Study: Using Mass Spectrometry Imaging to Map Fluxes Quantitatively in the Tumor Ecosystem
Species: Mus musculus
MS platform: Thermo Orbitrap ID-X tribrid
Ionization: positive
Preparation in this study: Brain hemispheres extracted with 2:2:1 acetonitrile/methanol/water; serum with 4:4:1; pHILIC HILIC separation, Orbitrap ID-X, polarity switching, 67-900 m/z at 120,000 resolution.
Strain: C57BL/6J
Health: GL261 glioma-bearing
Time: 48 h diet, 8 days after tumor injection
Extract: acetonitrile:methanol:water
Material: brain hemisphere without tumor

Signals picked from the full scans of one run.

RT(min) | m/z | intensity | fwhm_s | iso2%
7.24 | 138.066 | 2.6e3 | 13 | -
7.27 | 146.116 | 5.8e4 | 7 | -
7.27 | 147.121 | 1.9e4 | 7 | -
7.27 | 101.071 | 1.0e4 | 20 | -
7.27 | 465.078 | 9.3e3 | 11 | -
7.27 | 116.071 | 9.1e3 | 18 | -
7.27 | 258.106 | 8.8e3 | 36 | -
7.27 | 118.065 | 5.7e3 | 39 | -
7.27 | 126.066 | 4.6e3 | 26 | -
7.30 | 112.051 | 4.7e4 | 14 | -
7.30 | 87.043 | 3.2e4 | 20 | -
7.30 | 148.059 | 2.1e4 | 24 | -
7.30 | 106.050 | 1.1e4 | 13 | -
7.30 | 86.096 | 1.1e4 | 16 | -
7.30 | 248.088 | 8.5e3 | 11 | -
7.30 | 110.060 | 5.4e3 | 27 | -
7.30 | 185.070 | 4.9e3 | 7 | -
7.30 | 206.154 | 4.7e3 | 94 | -
7.33 | 170.092 | 1.9e4 | 9 | -
7.33 | 203.049 | 1.8e4 | 5 | -
7.33 | 422.979 | 1.2e4 | 20 | -
7.33 | 761.589 | 1.0e4 | 20 | -
7.33 | 120.065 | 9.8e3 | 13 | -
7.33 | 219.097 | 6.2e3 | 7 | -
7.33 | 358.876 | 6.2e3 | 18 | -
7.33 | 359.936 | 4.7e3 | 14 | -
7.33 | 74.060 | 4.7e3 | 78 | -
7.33 | 276.144 | 4.6e3 | 46 | -
7.33 | 180.086 | 3.4e3 | 11 | -
7.33 | 116.035 | 3.1e3 | 13 | -
7.33 | 85.039 | 3.0e3 | 15 | -
7.33 | 111.092 | 2.5e3 | 18 | -
7.36 | 98.984 | 4.2e4 | 22 | -
7.36 | 299.970 | 2.9e4 | 22 | -
7.36 | 256.928 | 1.9e4 | 11 | -
7.36 | 190.107 | 1.9e4 | 27 | -
7.36 | 131.053 | 1.1e4 | 17 | -
7.36 | 278.910 | 1.1e4 | 11 | -
7.36 | 401.918 | 1.1e4 | 13 | -
7.36 | 114.091 | 1.0e4 | 17 | -
7.36 | 293.084 | 1.0e4 | 9 | -
7.36 | 351.041 | 8.9e3 | 9 | -
7.36 | 396.861 | 7.9e3 | 13 | -
7.36 | 422.123 | 7.1e3 | 7 | -
7.36 | 219.026 | 6.7e3 | 11 | -
7.36 | 88.039 | 6.4e3 | 7 | -
7.36 | 325.160 | 5.9e3 | 11 | -
7.36 | 105.074 | 5.7e3 | 20 | -
7.36 | 439.903 | 5.6e3 | 14 | -
7.36 | 247.042 | 5.6e3 | 9 | -
7.36 | 343.012 | 4.9e3 | 11 | -
7.36 | 214.099 | 4.2e3 | 37 | -
7.36 | 112.076 | 4.1e3 | 13 | -
7.36 | 159.113 | 4.1e3 | 26 | -
7.36 | 150.055 | 3.7e3 | 18 | -
7.38 | 171.113 | 6.3e4 | 130 | -
7.38 | 233.110 | 5.0e4 | 9 | -
7.38 | 243.026 | 2.8e4 | 11 | -
7.38 | 109.028 | 2.4e4 | 9 | -
7.38 | 731.606 | 2.1e4 | 39 | -
7.38 | 402.056 | 1.7e4 | 9 | -
7.38 | 138.091 | 1.7e4 | 14 | -
7.38 | 220.004 | 1.3e4 | 11 | -
7.38 | 176.961 | 1.3e4 | 9 | -
7.38 | 261.037 | 1.3e4 | 7 | -
7.38 | 316.894 | 1.2e4 | 9 | -
7.38 | 93.045 | 1.1e4 | 11 | -
7.38 | 145.050 | 1.1e4 | 5 | -
7.38 | 788.616 | 1.0e4 | 13 | -
7.38 | 321.952 | 9.4e3 | 13 | -
7.38 | 762.600 | 8.9e3 | 20 | -
7.38 | 365.011 | 8.2e3 | 9 | -
7.38 | 271.105 | 6.9e3 | 11 | -
7.38 | 188.070 | 6.9e3 | 65 | -
7.38 | 131.118 | 6.8e3 | 45 | -
7.38 | 481.116 | 5.7e3 | 17 | -
7.38 | 99.044 | 3.7e3 | 7 | -
7.38 | 276.196 | 3.5e3 | 22 | -
7.41 | 383.116 | 6.7e4 | 13 | -
7.41 | 283.019 | 5.9e4 | 9 | -
7.41 | 262.051 | 4.5e4 | 15 | -
7.41 | 104.069 | 3.5e4 | 26 | -
7.41 | 308.086 | 2.9e4 | 16 | 55
7.41 | 734.570 | 2.6e4 | 68 | -
7.41 | 170.092 | 2.2e4 | 32 | -
7.41 | 562.155 | 2.1e4 | 13 | -
7.41 | 285.121 | 2.0e4 | 13 | -
7.41 | 130.159 | 1.7e4 | 38 | -
7.41 | 106.051 | 1.3e4 | 16 | -
7.41 | 281.030 | 1.2e4 | 9 | -
7.41 | 179.048 | 9.0e3 | 18 | -
7.41 | 88.076 | 8.8e3 | 18 | -
7.41 | 207.005 | 8.1e3 | 7 | -
7.41 | 389.132 | 7.7e3 | 9 | -
7.41 | 360.996 | 7.2e3 | 5 | -
7.41 | 316.904 | 7.0e3 | 20 | -
7.41 | 284.080 | 6.6e3 | 18 | -
7.41 | 106.052 | 5.4e3 | 7 | -
7.41 | 170.117 | 5.0e3 | 87 | -
7.41 | 440.962 | 4.6e3 | 7 | -
